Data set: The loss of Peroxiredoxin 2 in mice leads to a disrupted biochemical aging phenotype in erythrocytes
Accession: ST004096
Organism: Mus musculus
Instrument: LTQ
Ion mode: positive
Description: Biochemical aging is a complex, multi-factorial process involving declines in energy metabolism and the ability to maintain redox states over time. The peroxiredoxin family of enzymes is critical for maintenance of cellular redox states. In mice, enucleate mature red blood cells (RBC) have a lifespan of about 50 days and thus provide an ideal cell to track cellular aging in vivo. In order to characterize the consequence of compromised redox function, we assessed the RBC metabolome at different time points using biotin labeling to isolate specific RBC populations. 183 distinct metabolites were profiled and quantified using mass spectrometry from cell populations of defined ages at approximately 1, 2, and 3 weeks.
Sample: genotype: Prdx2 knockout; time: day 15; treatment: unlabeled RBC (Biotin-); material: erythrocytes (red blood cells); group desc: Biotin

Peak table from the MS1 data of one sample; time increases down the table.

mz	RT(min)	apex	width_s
579.6	5.88	2.5e4	3
853.3	5.88	2.5e4	3
885.0	5.88	2.2e4	4
466.2	5.88	2.0e4	3
689.5	5.88	1.5e4	3
424.0	5.88	1.4e4	3
901.6	5.88	1.2e4	3
334.2	5.88	1.1e4	4
226.1	5.88	1.0e4	2
192.2	5.89	1.9e4	9
559.8	5.89	1.7e4	3
519.4	5.89	1.7e4	3
247.2	5.89	1.5e4	4
582.4	5.89	1.4e4	3
162.1	5.89	1.3e4	11
497.6	5.89	4.8e4	3
675.3	5.89	4.2e4	3
510.2	5.89	3.3e4	3
557.6	5.89	3.2e4	3
481.3	5.89	2.7e4	2
536.1	5.89	2.1e4	2
516.1	5.89	1.8e4	4
511.2	5.89	1.7e4	3
241.3	5.89	1.7e4	2
548.6	5.89	1.7e4	3
378.2	5.89	1.7e4	6
303.2	5.89	1.6e4	9
261.3	5.89	1.5e4	6
270.3	5.89	1.5e4	5
216.2	5.89	1.5e4	12
220.2	5.89	1.3e4	7
491.6	5.90	7.5e4	2
422.2	5.90	5.7e4	2
831.0	5.90	5.6e4	3
623.8	5.90	4.0e4	6
888.1	5.90	2.6e4	3
464.1	5.90	2.2e4	4
520.4	5.90	1.7e4	6
515.6	5.90	1.6e4	3
310.3	5.90	1.6e4	7
874.3	5.90	1.2e4	7
825.7	5.91	7.5e4	6
822.9	5.91	6.3e4	2
818.6	5.91	6.1e4	2
817.8	5.91	4.2e4	3
830.5	5.91	4.0e4	6
849.5	5.91	3.4e4	2
519.8	5.91	3.2e4	2
927.1	5.91	2.9e4	5
911.8	5.91	2.7e4	3
513.4	5.91	2.6e4	2
646.8	5.91	2.6e4	2
625.8	5.91	2.5e4	4
773.5	5.91	2.0e4	4
852.4	5.91	1.9e4	6
458.1	5.91	1.9e4	4
606.5	5.91	1.7e4	4
891.7	5.91	1.5e4	4
539.5	5.91	1.5e4	5
296.2	5.91	1.5e4	5
846.9	5.91	1.4e4	3
585.1	5.91	1.4e4	2
526.1	5.91	1.4e4	5
863.1	5.91	1.1e4	3
783.4	5.91	8.9e4	2
387.4	5.91	8.8e4	2
768.3	5.91	8.3e4	6
405.5	5.91	7.5e4	3
503.4	5.91	7.2e4	3
436.1	5.91	5.7e4	4
776.7	5.91	5.4e4	2
778.7	5.91	5.2e4	4
777.6	5.91	4.9e4	3
794.2	5.91	2.9e4	4
404.3	5.91	2.0e4	8
775.2	5.91	2.0e4	2
461.4	5.91	1.7e4	5
505.5	5.91	1.6e4	4
652.5	5.91	1.5e4	4
312.3	5.91	1.5e4	5
300.2	5.91	1.5e4	12
920.4	5.91	1.4e4	4
235.1	5.91	1.4e4	11
518.5	5.91	1.3e4	4
352.2	5.91	1.2e4	4
389.3	5.92	4.4e4	5
785.5	5.92	3.7e4	2
782.5	5.92	3.4e4	4
104.2	5.92	3.2e4	5
781.4	5.92	2.8e4	4
257.2	5.92	2.8e4	5
227.1	5.92	2.3e4	13
421.5	5.92	1.9e4	10
222.2	5.92	1.6e4	6
876.6	5.92	1.6e4	5
380.3	5.92	1.5e4	4
132.2	5.92	1.5e4	4
633.5	5.92	1.4e4	5
730.2	5.92	1.2e4	5
433.3	5.93	7.1e4	2
